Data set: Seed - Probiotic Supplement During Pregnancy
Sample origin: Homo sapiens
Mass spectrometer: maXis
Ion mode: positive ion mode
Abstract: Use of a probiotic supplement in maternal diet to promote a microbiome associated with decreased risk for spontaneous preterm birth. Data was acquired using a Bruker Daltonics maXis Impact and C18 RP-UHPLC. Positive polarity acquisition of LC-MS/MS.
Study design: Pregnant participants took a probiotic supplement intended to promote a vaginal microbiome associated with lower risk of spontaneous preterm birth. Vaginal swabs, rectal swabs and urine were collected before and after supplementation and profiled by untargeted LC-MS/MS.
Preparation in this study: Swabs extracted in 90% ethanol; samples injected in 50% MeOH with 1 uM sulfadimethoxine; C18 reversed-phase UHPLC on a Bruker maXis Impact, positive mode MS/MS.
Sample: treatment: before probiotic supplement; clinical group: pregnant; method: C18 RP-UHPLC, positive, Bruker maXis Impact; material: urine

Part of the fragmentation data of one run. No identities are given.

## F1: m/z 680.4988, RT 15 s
112.896 100
114.893 31
152.020 8
190.824 6
196.869 19
212.844 16
216.016 19
222.989 6
244.789 10
246.786 10
254.821 6
286.771 11
288.768 8
302.746 10
304.744 14
306.740 8
314.780 6
320.715 8
322.716 6
328.755 6
330.757 6
430.706 6

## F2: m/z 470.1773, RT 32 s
114.067 7
127.039 8
131.050 4
163.077 2
276.135 37
277.139 6
294.146 100
295.148 19
470.178 16

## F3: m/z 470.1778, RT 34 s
114.067 5
127.040 5
131.048 6
163.077 2
176.045 8
261.113 4
276.098 2
276.135 51
277.135 9
293.062 5
294.145 100
295.147 16
296.151 5
470.178 23

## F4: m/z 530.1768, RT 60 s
132.045 3
132.080 2
144.083 3
146.061 12
147.064 2
159.093 3
182.995 2
188.071 100
189.075 13
201.007 3
205.097 16
206.101 3
243.045 3
279.064 3

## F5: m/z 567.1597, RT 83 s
98.975 18
173.013 20
209.033 17
213.044 30
215.024 100
231.054 37
233.034 100
251.044 59
267.093 14
269.069 18
275.045 62
285.101 14
287.080 27
293.053 33
311.082 15
329.091 57
331.073 32
347.102 46
349.079 49
373.081 24
391.091 77
392.094 16

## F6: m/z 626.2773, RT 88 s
351.964 2
383.192 2
413.974 2
456.991 2
476.996 3
478.996 4
540.010 3
541.007 11
542.010 4
559.018 8
622.029 7
623.031 100
624.032 36

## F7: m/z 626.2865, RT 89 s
393.971 2
394.972 2
416.969 2
456.989 3
478.000 2
478.989 2
540.004 3
541.012 14
542.016 2
559.022 5
622.031 4
623.032 100
624.036 27

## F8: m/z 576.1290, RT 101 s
105.034 9
174.023 32
192.034 46
210.044 29
218.013 87
219.016 10
228.055 14
236.024 99
237.028 12
254.034 88
255.038 10
272.044 15
309.092 18
327.102 40
328.105 7
345.113 21
353.083 11
371.093 10
397.071 100
398.074 25
415.082 75
416.086 18

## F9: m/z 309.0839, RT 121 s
84.043 6
130.047 6
148.042 10
152.024 5
162.023 17
173.033 14
178.034 7
180.012 100
181.017 7
191.041 6
206.031 17
206.058 9
223.087 12
224.068 9
234.023 9
241.091 14
265.094 27
266.097 6
309.083 27

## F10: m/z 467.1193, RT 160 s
113.021 7
123.044 31
131.032 5
135.046 13
139.040 100
140.041 7
147.043 17
151.038 6
165.053 15
254.041 7
291.088 7
409.141 9

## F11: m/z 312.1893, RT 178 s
85.029 4
105.032 3
105.072 5
119.049 9
131.051 13
133.064 11
134.962 5
149.060 100
159.055 7
161.022 3
161.060 46
162.062 5
173.061 3
175.076 4
177.057 7
203.110 10
205.046 3
221.118 5

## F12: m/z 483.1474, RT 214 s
119.011 6
121.104 5
123.045 12
151.046 5
170.160 5
254.082 28
264.067 7
293.147 100
294.148 5
295.150 7
305.094 10
307.118 12
308.125 7
401.124 6
403.133 9
404.135 8
481.134 8
483.146 49

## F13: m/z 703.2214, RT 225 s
181.011 7
187.074 25
188.077 3
199.022 46
200.025 3
272.082 3
363.106 100
364.109 18
365.112 3

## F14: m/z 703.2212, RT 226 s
151.077 27
170.062 24
181.011 14
187.073 29
199.022 71
200.026 6
245.092 5
247.130 10
249.078 5
265.145 12
287.126 34
321.110 4
361.174 5
363.106 100
364.110 19
393.109 4
458.206 4
463.158 70
464.161 11
479.125 5
644.014 16
645.008 6

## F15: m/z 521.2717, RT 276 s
95.086 3
191.105 12
199.021 3
204.086 3
217.036 4
327.229 14
328.237 3
345.239 100
346.246 15
347.252 7
349.239 3
363.156 3
503.263 3
521.274 9

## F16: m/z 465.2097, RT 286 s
97.068 5
131.085 5
135.117 5
147.116 7
209.117 71
210.122 12
229.157 5
231.180 6
251.129 9
252.131 8
289.175 11
291.121 100
292.126 12
337.251 5
338.264 6
405.270 5
412.288 9
430.294 6

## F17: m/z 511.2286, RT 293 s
107.087 4
118.971 5
133.103 4
159.002 4
159.121 4
161.137 3
178.993 3
221.006 5
255.209 10
335.225 3
335.257 4
353.212 3
511.227 100

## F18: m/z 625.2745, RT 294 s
331.956 2
393.972 3
413.977 2
455.989 3
475.996 3
477.991 6
540.007 13
541.007 3
558.018 5
622.029 100
623.032 28

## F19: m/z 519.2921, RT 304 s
109.103 2
123.117 5
147.118 2
149.130 2
161.132 6
162.135 3
163.002 15
163.151 3
175.150 6
181.010 9
189.168 4
199.022 100
200.024 3
201.029 3
217.032 28
218.036 4
285.258 10
286.258 3
324.287 3
343.258 5
345.244 2
519.292 76

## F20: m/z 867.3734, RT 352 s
437.206 2
453.168 100
454.169 30
455.170 11

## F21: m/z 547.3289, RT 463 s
263.051 6
319.110 33
320.114 4
375.173 100
376.177 28
377.171 5
393.184 4
431.234 41
432.237 14
487.297 15
488.295 5
509.279 17
510.283 4

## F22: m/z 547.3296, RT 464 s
263.047 7
319.108 33
320.114 5
375.172 100
376.177 24
377.177 4
431.236 35
432.240 10
487.297 9
488.297 4
509.279 14
510.283 4

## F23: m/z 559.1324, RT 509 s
557.359 7
559.131 100

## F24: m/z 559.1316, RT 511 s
559.130 100

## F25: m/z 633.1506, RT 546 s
285.009 1
311.288 1
633.151 100

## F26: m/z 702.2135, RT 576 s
223.064 21
225.044 16
267.007 9
281.053 12
282.056 13
285.013 24
297.083 11
299.062 16
300.067 9
341.016 12
355.070 100
356.068 15
357.063 12
359.037 20
360.042 13
371.105 15
372.102 9
429.089 18
430.086 8
431.089 11
445.126 9
644.013 32

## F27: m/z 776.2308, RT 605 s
147.069 10
149.046 19
223.062 25
224.064 8
225.043 16
267.000 8
281.053 20
285.009 19
297.083 10
299.062 41
300.065 15
341.018 25
355.070 100
356.073 18
357.064 12
359.033 34
360.027 12
361.027 11
371.100 28
372.100 14
429.091 22
430.095 8

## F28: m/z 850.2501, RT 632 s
167.056 6
223.064 22
281.052 21
282.053 7
285.012 16
297.083 8
299.062 35
300.062 9
301.061 7
341.020 16
342.018 8
355.071 100
356.071 36
357.069 25
359.029 35
360.029 7
371.101 35
372.104 14
429.090 21
430.091 13
431.090 10
445.120 9

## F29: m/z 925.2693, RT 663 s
223.064 26
281.051 15
285.009 17
297.083 13
299.062 28
300.063 7
341.022 14
342.017 7
355.070 100
356.070 42
357.070 19
358.072 8
359.032 38
360.030 8
361.031 10
371.102 55
372.103 13
373.101 16
429.088 34
430.087 13
431.082 12
445.121 14

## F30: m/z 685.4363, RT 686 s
685.436 100

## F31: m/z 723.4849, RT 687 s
495.269 10
496.268 3
551.327 14
552.332 5
607.392 11
608.393 4
663.453 9
664.454 5
685.436 100
686.438 29
687.443 4
